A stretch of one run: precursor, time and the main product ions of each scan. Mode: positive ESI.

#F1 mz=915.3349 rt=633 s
915.332 100.0
912.402 0.5
614.892 1.3
613.889 9.2
612.884 24.9
611.879 42.1
610.871 37.8
609.865 4.1

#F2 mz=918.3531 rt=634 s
918.347 100.0
915.399 1.7
615.895 1.2
614.896 16.9
613.889 95.4
612.885 17.7
611.882 1.5

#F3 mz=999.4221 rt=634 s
999.423 100.0
964.251 7.7
921.284 7.5
917.276 56.0
917.231 3.8
593.082 3.0
371.105 6.0
355.097 2.3
100.113 4.7

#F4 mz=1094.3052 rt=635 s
1094.299 100.0
1058.898 6.4
1058.882 4.0
1040.893 9.0
1028.852 17.3
1028.823 16.8
999.821 9.8
998.882 2.9
998.805 6.2
998.772 11.9
952.113 2.9
922.334 4.7
921.309 3.8
579.126 4.5
577.123 3.7
503.098 4.2
445.118 12.4
430.105 3.2
430.070 2.6
429.088 17.3
373.115 2.4
372.098 6.0
371.105 22.2
356.065 12.9
355.065 37.2
341.020 5.1
299.061 2.7
297.087 3.7
283.050 2.6
281.054 8.1
267.012 2.5
221.085 3.7
207.029 3.1
196.038 4.5
195.035 46.2
116.971 2.6

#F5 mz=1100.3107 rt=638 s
1100.308 100.0
593.159 0.5
577.124 0.9
519.139 3.5
503.107 5.9
446.121 0.9
445.120 19.8
430.089 0.7
429.089 19.3
415.038 1.5
372.101 1.1
371.102 33.5
369.123 0.7
359.028 1.7
356.070 1.0
355.071 35.1
341.018 9.9
299.063 1.8
297.084 2.9
295.104 0.9
285.010 1.0
281.051 9.1
268.978 0.5
266.999 3.7
225.043 0.5
223.064 1.9
221.084 1.7
207.032 0.8
147.066 0.5

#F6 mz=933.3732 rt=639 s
933.372 100.0
630.927 1.4
629.921 18.0
628.913 32.9
627.905 3.0
613.889 9.1
612.884 15.8
611.885 1.3

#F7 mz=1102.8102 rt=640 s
1102.812 100.0
1085.708 4.7
1067.696 7.0
1042.760 4.3
1037.649 3.3
1037.618 3.5
1021.604 8.1
1007.601 7.6
1007.581 3.0
953.625 1.7
935.566 2.5
908.772 11.3
907.521 2.7
503.108 2.3
447.119 6.3
446.117 6.0
445.121 8.5
432.089 1.8
431.089 5.4
430.091 7.2
429.088 9.0
373.098 7.0
372.102 7.2
371.102 16.3
358.068 3.4
357.071 6.3
356.067 7.8
355.071 17.6
343.015 2.0
342.015 2.7
341.021 5.3
297.081 2.6
283.050 2.1
282.047 1.8
281.053 5.8
223.063 1.8

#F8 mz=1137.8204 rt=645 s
1137.823 100.0
1134.111 1.7
1077.653 2.0
1059.829 1.6
1059.782 1.9
1028.862 1.6
907.772 6.0
858.779 2.6
858.742 2.0
857.758 2.6
577.126 2.6
519.138 2.0
504.112 3.4
503.115 4.1
503.096 3.3
446.127 4.0
445.119 18.8
431.089 1.6
430.089 3.8
429.090 21.4
416.027 2.3
415.037 1.8
372.118 2.0
372.099 3.1
371.103 28.2
369.121 1.7
359.028 1.7
356.074 8.6
355.071 31.9
342.017 3.2
341.018 9.9
299.067 1.6
297.083 5.1
281.052 9.9
266.997 3.7
223.059 1.9

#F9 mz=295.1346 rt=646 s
295.139 3.8
237.083 100.0
195.036 90.6
152.990 2.8
134.977 5.9
116.968 52.7
114.952 1.2
88.939 1.8
59.062 1.6

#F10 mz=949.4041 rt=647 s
949.401 100.0
889.127 0.7
646.956 1.7
645.946 14.2
644.941 27.5
643.931 2.0
642.914 0.8
614.893 0.6
613.893 7.9
612.887 13.2
611.875 0.7

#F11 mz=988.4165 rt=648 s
988.412 100.0
953.609 1.7
949.328 2.6
928.520 3.4
928.360 2.5
928.190 4.2
928.108 3.4
907.502 0.8
893.098 1.7
868.485 0.8
866.342 1.6
858.745 3.3
848.478 1.6
821.522 1.6
59.062 3.5

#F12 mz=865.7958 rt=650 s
865.804 100.0
857.758 1.0
857.728 2.4
848.703 4.2
847.707 3.0
830.892 1.2
805.594 19.6
805.454 0.6
787.597 4.0
702.875 1.1
606.540 2.0
594.546 1.0
592.557 1.5
591.548 2.0
580.541 1.0
578.535 1.0
578.523 1.6
577.519 4.1
566.510 2.9
494.422 0.9
59.063 5.0

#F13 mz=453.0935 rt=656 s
453.095 42.5
435.247 2.7
393.029 3.4
392.986 10.3
370.963 5.0
350.896 2.4
350.868 3.3
348.889 6.5
324.978 1.6
259.067 100.0
248.897 2.7
244.955 2.0
217.106 9.0
217.039 1.3
217.019 32.0
199.146 2.5

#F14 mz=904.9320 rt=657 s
887.523 1.9
871.832 2.4
871.769 84.5
868.967 5.0
659.624 1.7
633.580 11.4
631.593 1.1
631.561 8.5
619.564 1.2
607.570 2.0
605.778 1.2
605.547 100.0
604.544 8.9
603.531 51.1
601.549 4.6
601.518 24.3
583.555 1.6
579.531 24.3
577.528 5.9
575.499 5.2
547.481 1.7

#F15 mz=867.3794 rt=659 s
580.539 22.1
579.533 100.0
577.680 1.2
253.253 1.9

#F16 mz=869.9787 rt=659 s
867.028 1.1
582.545 78.1
581.542 100.0
580.538 56.0
579.534 12.2
254.257 1.2

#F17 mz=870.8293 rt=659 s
870.829 100.0
583.546 29.1
582.545 49.0
581.541 39.0
580.539 16.3
579.534 1.9

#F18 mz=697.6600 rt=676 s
697.660 100.0
680.435 2.1
680.421 1.2
661.425 1.2
644.442 1.7
582.547 16.6
580.543 4.1
369.349 1.7
369.335 1.3
237.081 0.7
59.063 59.7

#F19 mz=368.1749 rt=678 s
351.238 34.3
333.281 7.2
333.211 17.1
328.019 10.7
326.002 8.0
325.945 12.5
309.920 5.2
308.107 5.2
307.977 56.3
307.936 20.8
285.889 6.7
284.961 7.5
282.022 19.9
279.952 14.9
267.017 8.1
266.988 29.9
266.916 4.8
265.989 11.3
265.960 9.7
264.014 12.8
247.971 6.2
247.951 14.0
240.924 6.1
229.910 10.5
227.170 7.4
224.979 13.3
224.929 5.9
223.896 8.9
221.983 11.8
195.035 21.4
186.996 100.0
181.121 5.3
163.858 6.3
161.849 26.4
149.023 7.8
104.993 79.0

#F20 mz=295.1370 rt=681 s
295.139 3.7
237.083 100.0
195.036 90.5
152.989 2.7
134.979 7.3
116.968 56.5
114.952 1.8
88.937 1.0
59.063 1.3

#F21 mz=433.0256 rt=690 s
433.029 52.8
373.057 3.0
372.960 2.2
372.929 2.2
345.060 8.6
314.988 4.1
303.014 7.4
268.998 34.6
263.054 6.3
239.085 10.5
238.999 100.0
238.086 6.9
237.082 7.5
221.006 4.6
217.014 9.7
208.950 1.7
196.039 6.0
195.034 11.4
186.994 15.6
178.960 1.0
116.968 4.0
104.993 6.7
98.985 1.5

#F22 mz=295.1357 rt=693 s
295.136 3.7
237.083 100.0
195.036 90.7
152.988 2.4
134.978 6.8
116.968 56.3
114.952 1.7
59.063 1.3

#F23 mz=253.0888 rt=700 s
253.089 14.1
195.036 100.0
179.035 2.5
152.988 2.7
134.978 5.8
116.968 69.8
114.952 2.6
88.937 2.6
59.063 36.7

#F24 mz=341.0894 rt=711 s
341.094 75.2
300.940 2.0
298.941 1.3
290.947 3.3
282.964 1.4
280.981 1.8
280.928 12.6
272.933 2.4
265.064 2.1
259.064 100.0
247.053 2.3
239.001 2.1
238.867 4.4
229.041 4.2
228.094 1.3
222.963 3.3
220.916 1.1
217.019 2.3
212.876 4.8
183.006 1.5
170.829 8.8
166.076 1.1
165.071 2.1
158.971 1.1
152.061 3.8
130.966 1.9
104.994 1.6
98.976 2.7
59.063 4.3

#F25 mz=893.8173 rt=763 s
893.826 100.0
876.713 6.1
858.709 14.5
846.678 7.2
828.664 11.0
699.492 2.6
592.370 0.7
576.382 2.1
575.378 1.8
324.098 0.8
323.103 1.3
59.063 6.7

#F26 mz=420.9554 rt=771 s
403.352 6.1
403.310 13.7
402.945 6.1
402.865 13.7
384.881 11.2
363.062 8.7
361.065 11.5
361.027 18.8
360.993 14.4
360.955 7.2
360.921 19.5
360.832 10.1
356.961 10.8
342.932 76.7
339.155 6.3
338.954 100.0
326.037 14.4
325.038 11.0
324.918 13.7
316.993 13.5
314.007 6.7
300.992 16.5
300.889 29.6
282.867 12.1
275.017 6.9
262.989 8.6
259.061 15.3
256.990 16.4
256.968 15.2
256.952 6.1
256.878 9.7
239.003 6.5
227.047 16.0
214.951 12.2
149.021 7.4
59.061 6.4

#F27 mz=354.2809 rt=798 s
354.285 100.0
337.309 1.5
337.267 6.3
337.225 10.4
336.262 1.9
319.270 2.6
312.973 7.0
312.020 1.9
294.204 1.8
294.179 1.8
294.075 1.8
294.006 10.4
293.000 2.7
276.933 2.0
273.266 1.7
271.972 11.1
268.999 12.5
251.998 2.5
250.990 2.5
233.985 2.4
232.983 3.8
195.035 2.0
189.971 2.9
186.995 15.1
180.977 2.7
175.133 22.0
163.133 2.5
128.952 2.4
107.967 2.9
104.993 8.0
103.076 33.2
101.096 1.6
89.057 2.7
87.045 4.7
59.062 4.4
59.052 7.3

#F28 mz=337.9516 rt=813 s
337.953 100.0
321.315 8.3
321.272 3.1
321.257 2.1
320.964 12.4
280.095 39.7
279.099 10.2
278.031 3.9
277.997 2.9
277.959 38.6
264.986 2.8
252.851 23.0
237.086 15.6
220.915 3.4
220.860 0.9
220.834 2.6
217.015 3.8
210.839 2.5
202.047 1.6
201.047 5.7
195.034 34.7
192.831 16.1
158.014 4.0
151.971 3.6
144.102 4.5
143.117 0.7
128.953 2.6
116.969 11.3
104.993 14.2
98.976 2.3
83.088 0.5
60.062 1.8
59.063 12.7

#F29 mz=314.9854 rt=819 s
284.963 100.0
274.967 53.0
273.977 3.0
271.019 3.7
266.953 7.9
256.955 14.8
255.044 10.8
254.972 6.1
254.952 11.3
232.991 6.4
230.916 2.7
228.903 2.7
227.022 15.9
214.910 5.0
212.906 81.2
198.877 6.7
196.900 28.1
194.895 4.6
184.978 9.8
178.888 3.6
172.862 9.0
170.847 17.1
154.852 46.2
149.013 2.5
148.988 20.2
145.022 3.1
138.993 10.6
132.961 2.5
128.954 8.7
120.982 52.9
116.967 3.2
103.955 4.1
86.097 3.1
79.957 2.8
62.983 5.8
62.931 6.4

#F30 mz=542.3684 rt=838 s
542.375 99.0
525.346 19.4
524.363 6.4
507.335 100.0
495.296 12.7
489.334 1.9
482.200 1.9
481.997 15.1
481.915 2.6
477.290 2.6
465.287 2.5
421.918 2.4
399.989 1.2
339.901 1.6
271.047 9.1
259.015 1.9
253.037 15.3
243.018 8.6
241.001 10.4
237.044 4.9
235.028 11.2
225.005 25.0
222.991 6.3
206.991 1.9
196.976 7.8
195.037 3.7
59.062 1.3

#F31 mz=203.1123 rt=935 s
203.115 38.8
188.131 3.7
186.121 6.0
185.974 15.2
185.133 3.0
184.989 8.2
173.106 12.9
170.109 7.5
167.965 7.1
161.966 21.9
161.098 9.0
161.065 27.7
161.026 3.8
159.102 3.4
155.083 4.1
144.914 3.3
143.964 10.1
143.080 5.9
143.055 58.7
143.036 9.5
143.018 17.9
142.978 3.9
142.963 5.9
133.067 3.1
125.957 3.1
124.984 3.0
120.986 7.2
120.966 4.8
120.940 3.0
119.019 16.7
111.005 4.3
102.955 9.4
101.951 19.3
101.009 100.0
82.999 73.8
59.063 5.2

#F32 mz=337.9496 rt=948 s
337.952 100.0
321.182 3.1
320.968 15.4
280.098 42.7
279.098 13.4
278.024 2.9
278.001 3.8
277.984 1.9
277.959 22.4
252.850 30.5
251.988 3.6
237.084 13.7
222.980 3.4
220.919 4.3
217.951 1.7
217.018 5.1
216.948 2.5
202.056 2.4
201.048 3.2
195.036 42.4
192.830 21.5
158.014 1.8
144.101 2.1
143.115 0.7
128.955 3.9
116.968 15.2
104.994 15.0
98.977 0.6
60.065 1.3
59.064 17.8

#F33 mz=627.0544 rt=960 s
627.053 25.7
609.042 48.9
568.940 1.2
567.035 6.1
566.989 1.2
566.933 5.2
566.911 4.7
566.859 1.7
566.807 2.3
548.949 1.7
544.963 8.0
541.008 2.3
540.894 1.7
522.978 1.7
506.868 1.7
484.957 2.7
484.948 1.6
479.056 3.7
462.954 8.9
462.936 2.9
462.881 3.2
450.986 1.6
433.113 2.0
433.027 67.2
432.971 5.9
426.963 1.5
393.036 38.5
380.957 3.8
348.876 2.3
239.089 1.9
238.999 100.0
238.082 1.9
237.081 6.0
217.019 15.9
195.034 3.2
128.954 1.5

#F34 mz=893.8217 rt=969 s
893.827 100.0
876.722 4.8
858.711 11.7
846.672 5.6
833.925 0.7
830.492 0.5
828.662 8.7
816.648 1.7
699.484 1.0
594.396 0.9
592.367 0.6
576.378 2.6
575.383 0.5
324.097 0.8
323.099 0.8
59.063 7.6

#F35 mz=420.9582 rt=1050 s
385.343 1.9
361.011 16.2
360.978 5.4
360.951 26.9
360.896 7.2
360.859 29.6
358.950 7.2
342.933 90.1
339.162 13.9
338.955 100.0
337.956 3.5
326.053 3.4
326.039 8.5
324.921 11.9
316.998 15.1
316.913 16.8
313.995 15.1
300.992 12.3
300.939 8.2
300.882 28.7
298.893 6.5
282.873 7.2
275.020 11.0
262.980 4.6
259.063 33.5
257.001 17.4
256.962 19.7
238.998 12.4
227.042 17.1
217.016 2.8
198.956 6.7
184.993 9.0
128.954 7.5
104.991 4.4
64.981 4.6
59.059 2.9

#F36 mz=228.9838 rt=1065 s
228.983 52.5
212.065 1.4
211.162 1.4
194.159 2.6
189.002 6.6
188.979 3.2
187.988 3.5
186.994 1.9
179.004 5.6
178.982 1.3
170.989 1.5
170.969 1.8
169.086 3.4
168.971 10.4
167.970 6.4
165.095 1.7
161.007 1.5
160.992 5.5
160.960 1.8
151.075 2.6
147.003 1.7
146.980 4.3
144.957 2.3
132.963 1.2
130.966 1.6
129.059 2.9
126.938 2.6
123.973 2.1
111.047 2.5
104.994 2.8
101.062 2.4
83.087 1.7
65.008 1.9
64.979 100.0
59.063 10.6
55.058 2.0

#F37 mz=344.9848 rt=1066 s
344.985 82.1
328.207 2.5
328.081 39.5
328.006 2.2
327.204 2.0
302.973 3.3
286.946 3.3
285.065 3.6
284.950 13.1
266.953 2.4
264.954 1.8
263.018 4.8
262.981 100.0
262.940 1.8
252.047 2.0
243.018 2.0
241.075 3.4
241.000 3.1
240.969 2.9
234.040 2.3
225.005 4.0
224.936 1.7
222.906 2.5
220.971 4.2
216.027 2.7
199.025 16.8
195.037 3.3
181.015 28.3
180.978 7.9
180.955 6.2
165.003 1.7
153.065 2.2
138.969 5.2
104.993 25.5
64.979 2.1
59.063 2.1

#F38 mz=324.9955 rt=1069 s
324.995 100.0
308.261 1.0
284.964 32.0
274.968 16.7
266.954 1.7
264.989 1.9
264.937 3.3
256.956 4.6
242.916 0.9
240.895 0.9
238.942 1.7
232.921 0.8
224.908 1.1
222.974 0.9
222.959 0.8
222.891 12.0
220.972 1.1
214.908 1.4
213.904 0.7
212.896 2.4
210.915 0.7
198.881 2.7
198.858 0.7
196.901 8.4
195.036 0.9
178.890 1.3
172.863 2.7
170.848 4.4
166.891 0.8
158.971 3.0
154.853 12.7
148.976 1.6
132.964 1.5
130.966 8.7
116.968 0.8
62.931 1.4

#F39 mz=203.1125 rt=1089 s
203.112 12.9
188.125 2.9
186.119 3.4
185.097 1.0
185.045 2.4
173.108 7.5
161.968 8.3
161.098 3.4
161.066 24.1
161.029 7.4
144.060 2.3
143.055 59.5
143.019 19.6
142.933 1.0
138.953 1.1
125.025 2.2
124.988 1.4
120.941 1.6
119.020 19.9
111.005 5.4
102.954 2.0
102.010 3.3
101.009 100.0
98.977 2.7
84.000 1.1
82.999 75.1

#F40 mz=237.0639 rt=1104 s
219.093 1.2
219.054 3.7
219.017 1.5
195.036 81.8
177.044 2.5
177.009 4.1
159.033 8.2
158.997 15.8
152.990 2.5
134.978 9.0
116.968 100.0
114.953 4.7
98.976 29.2
88.938 5.1

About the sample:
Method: positive ion mode
Run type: standard
Material: lipid standards
Project: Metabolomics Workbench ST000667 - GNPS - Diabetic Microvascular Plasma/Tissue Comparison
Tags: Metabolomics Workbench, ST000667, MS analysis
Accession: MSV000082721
